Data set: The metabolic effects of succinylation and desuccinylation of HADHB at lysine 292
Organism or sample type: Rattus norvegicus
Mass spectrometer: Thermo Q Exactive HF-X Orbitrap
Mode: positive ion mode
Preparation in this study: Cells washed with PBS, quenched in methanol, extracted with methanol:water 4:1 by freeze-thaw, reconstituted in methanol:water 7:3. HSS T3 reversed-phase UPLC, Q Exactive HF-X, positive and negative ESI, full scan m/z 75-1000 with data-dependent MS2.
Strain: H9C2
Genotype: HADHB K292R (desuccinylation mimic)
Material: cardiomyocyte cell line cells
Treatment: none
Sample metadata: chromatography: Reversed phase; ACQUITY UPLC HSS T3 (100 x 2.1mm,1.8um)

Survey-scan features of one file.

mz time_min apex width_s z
562.330 3.68 1.4e6 5 -
516.404 3.68 7.9e5 5 -
809.228 3.69 5.0e6 5 -
252.101 3.69 1.3e6 5 -
182.191 3.69 1.1e6 9 -
137.060 3.69 8.6e5 25 -
120.966 3.69 7.4e5 19 -
172.133 3.71 9.3e6 14 1
530.283 3.71 6.6e6 6 3
809.426 3.71 6.3e6 5 -
809.623 3.71 5.1e6 5 -
194.116 3.71 3.7e6 17 -
809.821 3.71 2.8e6 5 -
600.574 3.71 1.9e6 7 -
153.055 3.71 1.5e6 6 -
681.364 3.71 1.5e6 6 -
855.431 3.71 1.4e6 4 -
503.196 3.71 1.2e6 5 -
623.838 3.71 1.2e6 5 -
652.411 3.71 1.1e6 4 -
138.495 3.71 7.4e5 11 -
812.227 3.72 3.3e6 5 -
812.026 3.72 2.3e6 5 -
812.623 3.72 1.6e6 5 -
600.073 3.72 1.5e6 6 1
621.193 3.72 1.2e6 9 -
520.281 3.72 9.4e5 6 -
604.308 3.73 2.0e6 5 -
894.373 3.73 1.8e6 6 -
590.484 3.73 1.4e6 7 3
708.578 3.73 1.1e6 5 -
257.132 3.73 1.0e6 5 -
203.139 3.74 4.1e6 5 -
600.325 3.74 3.1e6 8 2
629.349 3.74 2.7e6 5 2
812.424 3.74 2.5e6 6 -
590.652 3.74 2.1e6 5 -
804.685 3.74 1.8e6 6 2
636.856 3.74 1.6e6 6 -
676.957 3.74 1.2e6 5 -
811.829 3.74 1.2e6 4 -
593.817 3.74 9.2e5 8 -
238.027 3.74 7.6e5 20 -
804.934 3.76 2.5e6 6 2
447.687 3.76 1.6e6 6 -
558.299 3.76 1.2e6 6 2
621.441 3.76 1.2e6 5 -
538.961 3.76 1.1e6 5 3
271.115 3.76 7.9e5 6 -
124.059 3.76 7.7e5 13 -
636.605 3.77 2.1e6 7 -
677.155 3.77 1.6e6 4 -
604.555 3.77 1.5e6 5 -
604.059 3.77 1.2e6 4 -
478.184 3.77 8.4e5 7 -
713.717 3.77 8.4e5 5 -
307.082 3.77 7.5e5 11 -
878.803 3.78 1.6e6 5 3
737.080 3.79 4.0e6 6 3
136.076 3.79 1.7e6 10 -
592.986 3.79 1.4e6 7 -
630.341 3.79 1.2e6 6 -
111.044 3.79 9.7e5 31 -
230.085 3.79 9.1e5 5 -
440.148 3.79 7.9e5 7 -
109.023 3.81 3.5e6 233 -
259.202 3.81 1.5e6 5 -
636.355 3.81 1.2e6 7 -
540.161 3.81 1.1e6 5 -
89.009 3.81 7.7e5 26 -
109.065 3.82 3.3e6 9 -
169.086 3.82 2.2e6 6 -
94.546 3.82 1.1e6 62 -
593.157 3.82 1.0e6 8 -
535.293 3.83 1.4e6 5 -
195.101 3.83 8.4e5 14 -
575.288 3.84 6.8e6 6 1
597.265 3.84 3.3e6 5 1
486.236 3.84 1.4e6 5 -
690.954 3.84 1.4e6 5 -
681.354 3.84 7.8e5 6 -
835.784 3.86 2.5e6 5 3
290.143 3.86 2.5e6 5 -
205.085 3.86 1.9e6 8 -
221.115 3.86 1.4e6 6 -
135.117 3.86 1.0e6 28 -
200.128 3.86 7.6e5 8 -
165.091 3.87 3.4e6 5 -
183.102 3.87 2.8e6 8 -
417.676 3.87 1.2e6 14 -
534.954 3.87 1.1e6 5 -
216.160 3.87 8.2e5 5 -
155.071 3.87 7.5e5 8 -
83.050 3.87 7.5e5 26 -
572.322 3.88 1.2e6 8 -
486.955 3.88 1.2e6 5 -
208.170 3.88 7.4e5 6 -
111.081 3.89 7.5e6 10 -
153.091 3.89 3.9e6 11 -
125.096 3.89 2.4e6 21 -
93.070 3.89 1.0e6 44 -
171.102 3.91 2.7e6 11 -
188.128 3.91 2.3e6 10 -
611.183 3.92 1.0e6 41 -
490.850 3.92 9.7e5 14 -
682.759 3.92 9.0e5 5 -
271.151 3.92 8.4e5 4 -
273.167 3.93 3.0e6 8 -
251.186 3.93 2.6e6 9 -
193.084 3.93 1.4e6 9 -
326.105 3.93 1.3e6 7 -
647.334 3.93 1.0e6 9 -
174.059 3.93 9.5e5 4 -
331.109 3.94 1.9e6 7 -
128.053 3.94 1.2e6 4 -
417.533 3.94 1.1e6 11 -
147.031 3.94 8.9e5 65 -
610.802 3.94 8.5e5 4 -
874.443 3.96 1.6e6 3 2
396.148 3.96 8.7e5 3 -
352.131 3.96 8.2e5 4 -
131.086 3.97 3.2e6 5 -
669.335 3.97 1.5e6 6 2
172.042 3.97 1.3e6 5 -
114.017 3.97 8.7e5 8 -
532.143 3.97 7.4e5 5 -
299.149 3.98 2.8e6 9 -
881.886 3.98 2.5e6 6 -
434.196 3.98 1.7e6 8 -
99.513 3.98 9.1e5 32 -
630.358 3.99 2.2e6 7 2
229.143 3.99 1.4e6 15 -
271.115 3.99 1.3e6 5 -
789.242 3.99 1.2e6 5 -
267.158 3.99 7.3e5 5 -
732.788 4.01 3.1e6 5 -
251.000 4.01 7.9e5 17 -
217.106 4.02 6.0e6 8 1
239.089 4.02 5.3e6 6 -
315.108 4.02 4.3e6 6 -
732.983 4.02 3.0e6 6 -
211.133 4.02 2.9e6 11 -
732.591 4.02 2.6e6 7 -
234.134 4.02 1.7e6 7 -
789.100 4.02 1.3e6 11 -
149.096 4.02 9.2e5 21 -
251.126 4.03 2.3e6 8 -
135.081 4.03 1.9e6 10 -
246.170 4.03 1.9e6 7 -
732.388 4.03 1.8e6 4 -
788.818 4.03 1.5e6 8 -
733.184 4.03 1.3e6 5 -
193.123 4.03 1.2e6 27 -
83.067 4.03 9.5e5 7 -
114.074 4.03 9.2e5 5 -
508.299 4.03 8.6e5 4 -
129.055 4.03 7.3e5 9 -
882.886 4.04 8.7e6 6 2
234.149 4.04 1.6e6 4 -
321.131 4.04 1.3e6 6 -
788.954 4.04 1.3e6 8 -
317.189 4.06 2.2e6 5 -
242.155 4.06 8.7e5 3 -
884.394 4.07 2.3e6 5 -
291.252 4.07 9.9e5 71 -
329.158 4.07 8.1e5 6 -
174.185 4.08 1.6e6 5 -
703.572 4.08 1.1e6 20 -
104.031 4.08 1.0e6 37 -
237.147 4.08 7.8e5 8 -
234.999 4.09 4.7e6 7 -
287.113 4.09 2.2e6 5 -
201.006 4.09 1.7e6 4 -
210.010 4.09 8.4e5 11 -
195.138 4.09 7.7e5 20 -
102.038 4.09 7.5e5 5 -
548.544 4.11 9.1e6 7 -
302.988 4.11 7.4e6 7 1
548.296 4.11 7.0e6 7 2
881.439 4.11 4.3e6 7 -
208.992 4.11 2.5e6 7 -
209.992 4.11 1.7e6 4 -
177.012 4.11 1.5e6 5 -
468.146 4.11 1.4e6 4 -
730.718 4.11 1.4e6 6 3
80.050 4.12 8.7e6 27 -
549.047 4.12 2.5e6 7 -
191.055 4.12 2.2e6 6 -
255.158 4.12 1.2e6 21 -
271.152 4.12 9.7e5 7 -
149.045 4.13 6.1e6 5 -
167.055 4.13 3.9e6 5 -
192.051 4.13 3.0e6 5 -
934.341 4.13 2.0e6 7 -
933.162 4.13 1.4e6 6 -
197.118 4.14 4.9e6 6 -
242.058 4.14 1.6e6 5 -
262.237 4.14 1.6e6 4 -
333.147 4.16 6.8e6 5 1
282.152 4.16 2.6e6 5 -
